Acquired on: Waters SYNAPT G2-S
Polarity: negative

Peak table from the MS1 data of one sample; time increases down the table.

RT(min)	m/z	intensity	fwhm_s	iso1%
9.76	812.577	5.8e2	11	-
9.78	737.384	1.8e3	40	-
9.78	899.492	1.2e3	19	72
9.78	873.542	9.6e2	22	-
9.78	727.387	9.4e2	9	-
9.78	887.452	8.0e2	8	-
9.78	924.479	7.0e2	15	-
9.78	873.448	6.2e2	7	-
9.80	865.437	1.8e3	7	-
9.80	632.316	1.7e3	4	-
9.80	919.479	9.8e2	40	-
9.80	797.650	9.2e2	28	-
9.80	927.531	9.1e2	30	79
9.80	796.527	8.5e2	41	-
9.80	810.556	5.3e2	11	-
9.82	961.487	1.6e3	48	-
9.82	755.391	1.5e3	13	-
9.82	727.395	1.1e3	6	-
9.82	763.401	1.0e3	36	-
9.82	654.325	8.8e2	6	-
9.82	751.537	8.8e2	12	-
9.82	1005.514	5.7e2	7	-
9.83	983.526	4.2e3	58	-
9.83	363.215	3.1e3	5	-
9.83	277.217	3.1e3	4	-
9.83	874.485	2.9e3	64	-
9.83	893.499	1.9e3	11	-
9.83	373.202	1.6e3	16	-
9.83	501.098	1.3e3	4	-
9.83	819.428	1.2e3	27	-
9.83	922.495	1.1e3	65	-
9.83	750.580	9.8e2	88	-
9.83	898.495	8.9e2	25	-
9.83	935.462	8.5e2	25	-
9.83	702.540	7.4e2	18	-
9.83	934.498	7.2e2	15	-
9.83	405.141	6.9e2	8	-
9.83	668.309	6.8e2	10	-
9.83	896.480	5.9e2	8	-
9.85	395.247	2.5e3	7	-
9.85	911.508	2.0e3	38	64
9.85	757.412	7.4e2	24	-
9.85	682.354	7.4e2	24	-
9.85	548.299	7.3e2	7	-
9.85	867.445	7.0e2	9	-
9.87	221.154	3.8e3	3	-
9.87	321.210	2.7e3	9	-
9.87	909.492	2.6e3	62	-
9.87	510.282	2.2e3	8	-
9.87	417.216	2.2e3	11	-
9.87	736.369	1.4e3	43	-
9.87	1015.518	1.2e3	52	-
9.87	923.507	1.2e3	21	-
9.87	737.520	9.4e2	29	-
9.87	752.402	8.4e2	24	-
9.87	858.674	7.5e2	22	-
9.87	1025.462	7.5e2	16	-
9.88	997.509	3.3e3	53	56
9.88	740.404	2.0e3	19	-
9.88	628.231	1.8e3	12	-
9.88	863.449	1.7e3	28	-
9.88	941.484	9.1e2	21	-
9.88	858.616	8.3e2	78	-
9.88	996.496	8.1e2	48	-
9.88	700.526	7.4e2	31	-
9.91	602.217	3.1e3	5	-
9.91	439.273	1.3e3	5	-
9.91	774.545	9.3e2	8	-
9.91	927.541	7.5e2	9	-
9.91	820.493	6.9e2	10	-
9.91	895.512	6.7e2	7	-
9.91	722.385	6.2e2	9	-
9.91	978.483	6.1e2	33	-
9.93	554.322	3.2e3	6	-
9.93	892.466	1.7e3	16	-
9.93	305.248	1.3e3	15	-
9.93	776.399	1.0e3	30	-
9.93	680.375	7.0e2	7	-
9.93	626.330	6.2e2	12	-
9.95	979.499	3.2e3	59	59
9.95	552.329	2.7e3	4	-
9.95	530.322	2.4e3	4	-
9.95	952.541	2.3e3	36	-
9.95	492.308	1.7e3	4	-
9.95	868.476	1.4e3	20	-
9.95	821.443	9.7e2	29	-
9.95	741.408	6.8e2	12	-
9.95	880.510	6.6e2	12	-
9.95	718.390	5.9e2	8	-
9.95	989.519	5.6e2	6	-
9.96	925.491	3.8e3	49	49
9.96	878.586	1.3e3	63	-
9.96	900.504	1.1e3	9	-
9.96	483.300	1.1e3	4	-
9.96	816.446	9.6e2	11	-
9.96	466.305	7.9e2	19	-
9.98	343.227	2.9e3	8	-
9.98	751.399	1.6e3	30	-
9.98	910.496	1.5e3	54	-
9.98	861.504	1.1e3	48	52
9.98	775.401	1.0e3	37	-
9.98	788.541	6.0e2	12	-
10.00	800.543	3.8e3	5	46
10.00	508.304	1.6e3	8	-
10.00	962.484	1.2e3	15	-
10.00	864.430	8.9e2	19	-
10.00	923.468	7.1e2	9	-
10.02	834.443	1.4e3	29	-
10.02	816.435	1.3e3	24	-
10.02	933.489	1.3e3	25	-
10.02	816.546	7.9e2	7	-
10.02	991.533	6.2e2	6	-
10.03	736.516	1.7e3	35	-
10.03	763.399	1.4e3	18	55
10.03	522.319	1.3e3	8	-
10.03	762.562	9.6e2	42	-
10.03	888.472	7.7e2	6	-
10.03	898.574	7.4e2	10	-
10.05	953.535	4.0e3	52	52
10.05	893.494	2.0e3	21	53
10.05	935.511	1.7e3	25	60
10.05	927.505	1.5e3	40	-
10.05	807.428	1.3e3	44	-
10.05	624.348	1.2e3	6	-
10.05	753.418	1.1e3	56	-
10.05	902.506	1.1e3	8	-
10.05	869.479	7.9e2	7	-
10.07	776.544	3.9e3	78	52
10.07	391.225	2.1e3	11	-
10.07	720.370	1.3e3	36	-
10.07	497.287	1.3e3	12	-
10.07	879.504	1.2e3	8	-
10.07	638.330	1.1e3	37	-
10.07	680.341	1.1e3	29	-
10.07	694.391	1.0e3	7	-
10.07	820.509	9.7e2	22	-
10.07	874.458	9.6e2	12	-
10.07	926.518	8.4e2	8	-
10.07	870.540	6.4e2	8	-
10.07	824.445	6.1e2	10	-
10.07	522.391	5.6e2	18	-
10.10	833.441	1.6e3	27	-
10.10	935.545	1.0e3	52	-
10.10	900.492	9.0e2	9	72
10.10	335.225	7.7e2	15	-
10.10	634.371	7.6e2	38	-
10.10	791.396	6.9e2	9	-
10.10	636.348	6.8e2	13	-
10.10	957.439	6.7e2	5	-
10.10	371.157	6.0e2	18	-
10.11	448.282	3.1e3	4	-
10.11	640.345	8.7e2	15	-
10.11	821.511	8.6e2	23	-
10.11	624.315	7.6e2	11	-
10.11	900.529	7.1e2	14	-
10.11	722.388	6.5e2	8	-
10.13	952.543	3.0e3	39	-
10.13	921.494	1.6e3	31	-
10.13	865.449	1.5e3	34	-
10.13	746.382	8.5e2	13	-
10.13	776.395	6.8e2	10	-
10.13	989.517	6.8e2	15	-
10.13	977.485	6.3e2	18	-
10.13	894.539	5.8e2	12	-
10.15	917.538	1.3e3	13	-
10.15	810.553	6.9e2	13	-
10.15	835.454	6.0e2	13	-
10.16	735.370	2.3e3	47	50
10.16	409.235	2.0e3	19	-
10.16	790.418	1.2e3	46	-
10.16	765.416	9.4e2	35	-
10.16	828.478	9.3e2	20	-
10.16	734.384	8.4e2	36	-
10.16	971.510	6.8e2	25	-
10.16	152.996	5.8e2	9	-
10.18	800.545	4.0e3	6	43
10.18	530.301	2.9e3	4	-
10.18	481.256	2.2e3	4	-
10.18	732.371	2.1e3	35	-
10.18	321.242	1.5e3	7	-
10.18	762.534	1.1e3	14	-
10.18	894.508	1.0e3	8	-
10.18	694.355	9.8e2	32	-
10.18	816.571	9.3e2	11	-
10.18	808.513	8.7e2	10	-
10.18	626.329	7.0e2	7	-
10.20	814.560	1.7e3	5	-
10.20	860.493	1.1e3	83	-
10.20	852.480	1.1e3	20	-
10.20	800.448	1.0e3	16	-
10.20	863.492	8.8e2	15	-
10.20	632.355	7.6e2	11	-
10.20	692.616	7.4e2	6	-
10.20	908.526	7.0e2	18	-
10.22	638.275	3.9e3	4	-
10.22	789.416	1.8e3	39	-
10.22	610.333	1.4e3	11	-
10.22	891.523	1.1e3	60	-
10.22	874.454	1.1e3	6	-
10.22	783.514	7.9e2	12	-
